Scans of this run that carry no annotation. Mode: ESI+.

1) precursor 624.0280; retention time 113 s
(204.9783;3)
(290.9355;3)
(291.9374;5)
(311.0076;3)
(331.9514;6)
(349.9714;6)
(351.9529;6)
(353.9463;4)
(393.9719;6)
(413.9814;7)
(455.9774;4)
(475.9856;10)
(476.9948;5)
(477.9930;8)
(539.9991;13)
(558.0125;7)
(622.0291;100)

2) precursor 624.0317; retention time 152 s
(232.9211;5)
(245.9405;5)
(291.9416;8)
(351.9597;8)
(352.9504;6)
(391.9690;6)
(393.9676;7)
(395.9614;8)
(413.9715;8)
(415.9663;8)
(418.9809;8)
(455.9911;13)
(475.9911;9)
(477.9970;13)
(540.0013;12)
(541.0204;6)
(558.0120;7)
(622.0292;100)
(624.0399;11)

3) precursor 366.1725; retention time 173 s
(105.0679;9)
(107.0846;8)
(111.0441;6)
(117.0670;8)
(131.0479;5)
(139.0401;8)
(173.0963;18)
(195.0942;6)
(201.0927;9)
(211.0651;9)
(229.0770;6)
(233.1173;10)
(235.0784;13)
(247.0836;14)
(267.1075;19)
(329.1712;6)
(348.1610;100)
(349.1644;10)
(350.1945;5)
(366.1732;11)

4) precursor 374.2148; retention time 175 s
(117.0701;8)
(119.0847;9)
(152.0508;10)
(153.0585;7)
(166.0656;9)
(178.0692;7)
(179.0721;7)
(180.0469;6)
(181.1011;7)
(193.0686;7)
(204.0813;8)
(216.0854;9)
(220.0780;10)
(230.0979;7)
(242.1080;9)
(256.1158;7)
(258.1236;9)
(283.1372;6)
(324.1784;10)
(342.1904;9)
(343.1891;6)
(374.2134;100)

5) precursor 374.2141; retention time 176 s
(105.0702;7)
(117.0714;6)
(137.0619;7)
(141.0718;5)
(152.0519;5)
(156.0902;5)
(166.0664;6)
(180.0447;5)
(181.0968;6)
(191.0700;6)
(202.0752;5)
(203.0703;4)
(205.0812;5)
(206.0968;5)
(220.0788;14)
(268.1187;4)
(274.1189;5)
(319.2317;4)
(342.1859;9)
(343.1880;5)
(372.1940;5)
(374.2148;100)

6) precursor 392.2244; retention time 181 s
(97.0095;12)
(99.0260;7)
(105.0712;6)
(107.0488;6)
(114.0386;7)
(119.0881;4)
(140.0552;6)
(153.0897;4)
(166.0672;10)
(173.1017;6)
(177.0880;4)
(195.1184;4)
(315.1940;6)
(342.1901;7)
(358.2188;8)
(360.2008;9)
(361.2075;7)
(374.2128;25)
(376.2258;28)
(377.2369;14)
(390.2090;12)
(392.2246;100)

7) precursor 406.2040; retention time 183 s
(105.0666;22)
(126.0367;18)
(129.0715;14)
(147.0775;16)
(152.0595;18)
(161.0475;17)
(165.0596;17)
(166.0689;35)
(167.0732;16)
(180.0815;17)
(185.1278;18)
(250.1234;19)
(278.1198;100)
(279.1223;24)
(304.1352;93)
(305.1374;35)
(343.1859;24)
(344.1949;17)
(361.1988;14)
(374.2077;22)
(390.2066;15)
(406.2020;59)

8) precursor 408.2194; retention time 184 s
(97.0096;8)
(99.0250;6)
(117.0708;6)
(129.0668;7)
(131.0869;6)
(140.0518;11)
(141.0619;6)
(166.0670;20)
(194.1022;7)
(249.1501;6)
(278.1201;62)
(279.1243;10)
(304.1365;12)
(305.1349;6)
(359.2227;7)
(376.2318;6)
(390.2477;7)
(391.2110;7)
(392.2179;10)
(406.2027;16)
(406.2604;7)
(408.2195;100)

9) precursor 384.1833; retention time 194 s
(105.0711;4)
(131.0532;2)
(156.0938;4)
(168.0451;9)
(203.1037;100)
(204.1079;16)
(207.0849;5)
(221.1125;14)
(222.1144;9)
(305.1411;4)
(318.2032;2)
(334.1470;11)
(336.1429;3)
(352.1528;4)
(366.1709;24)
(367.1764;7)
(368.1668;3)

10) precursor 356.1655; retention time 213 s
(109.1005;15)
(127.0730;18)
(133.1009;14)
(169.0963;11)
(283.2060;36)
(284.2129;11)
(301.2179;19)
(319.2273;22)
(356.1630;100)

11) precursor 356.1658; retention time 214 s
(127.0753;4)
(275.1133;3)
(283.2026;3)
(326.1948;2)
(356.1660;100)

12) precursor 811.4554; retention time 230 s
(241.1518;8)
(283.1700;8)
(339.1961;11)
(355.1859;7)
(357.2033;33)
(358.2136;9)
(399.2181;11)
(401.2154;6)
(417.2256;100)
(418.2246;32)
(419.2362;9)
(437.1908;22)
(809.4526;5)

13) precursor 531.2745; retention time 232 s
(91.0538;5)
(117.0700;4)
(119.0856;100)
(120.0886;12)
(122.0949;3)
(133.0650;19)
(135.0788;6)
(177.0927;2)
(199.1100;4)
(235.1473;4)
(243.1003;3)
(261.1125;2)
(263.1273;27)
(264.1327;6)
(280.1266;2)
(307.1154;4)
(397.2015;13)
(398.2018;3)
(411.1786;5)
(412.1817;2)
(531.2741;23)

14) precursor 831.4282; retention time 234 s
(215.1041;5)
(216.1109;2)
(255.1338;2)
(283.1652;3)
(297.1768;5)
(318.1842;2)
(339.1919;4)
(342.1466;2)
(343.1901;3)
(357.2029;9)
(358.2039;3)
(385.1947;3)
(400.2182;3)
(415.2135;3)
(416.2216;2)
(417.2254;70)
(418.2293;20)
(419.2232;3)
(437.1936;100)
(437.2711;4)
(438.1960;35)
(439.1995;5)

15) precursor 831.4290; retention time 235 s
(297.1820;4)
(357.2075;9)
(358.2121;7)
(385.1936;5)
(413.2055;4)
(415.2096;4)
(417.2271;37)
(418.2271;11)
(437.1935;100)
(438.1982;26)
(439.1907;2)
(453.1780;3)
(495.2252;4)

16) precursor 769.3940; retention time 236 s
(119.0863;12)
(356.1868;5)
(357.2002;4)
(359.2247;6)
(415.2122;6)
(417.2302;7)
(437.0875;4)
(437.1926;100)
(438.1988;15)

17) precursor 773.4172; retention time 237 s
(357.1985;4)
(359.2102;5)
(437.1933;100)
(438.1952;26)
(439.2013;10)
(453.1638;7)

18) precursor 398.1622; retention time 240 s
(126.0008;7)
(127.0118;3)
(135.0797;2)
(153.0248;3)
(156.0451;3)
(168.0475;100)
(168.0891;5)
(169.0515;10)
(214.0513;3)
(256.1086;3)
(339.1907;3)
(398.1620;23)

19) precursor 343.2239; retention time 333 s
(281.1564;6)
(282.1512;4)
(323.2072;5)
(325.2143;14)
(341.3384;6)
(343.2243;100)

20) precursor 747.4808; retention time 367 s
(161.1369;2)
(285.2198;2)
(325.2141;100)
(326.2171;21)
(327.2242;2)
(385.2347;61)
(386.2363;14)
(387.2430;3)

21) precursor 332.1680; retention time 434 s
(97.0112;7)
(98.0151;6)
(99.0170;4)
(117.0748;6)
(121.0634;7)
(143.0840;7)
(152.0511;16)
(153.0591;5)
(159.1194;6)
(164.0525;13)
(165.0652;5)
(172.0981;4)
(177.0593;5)
(178.0677;12)
(190.0697;8)
(192.0506;4)
(192.0798;7)
(218.0944;7)
(272.1491;20)
(300.1413;11)
(301.1428;5)
(332.1672;100)

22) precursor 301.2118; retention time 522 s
(239.2339;5)
(240.2405;7)
(257.2476;9)
(258.2501;52)
(259.2545;16)
(276.2626;11)
(301.2104;100)

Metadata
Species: Cyanobacteria
MS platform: maXis
Dataset: Cyanobacteria Plate 32 33 34
Keywords: cyanobacterial extracts
Accession: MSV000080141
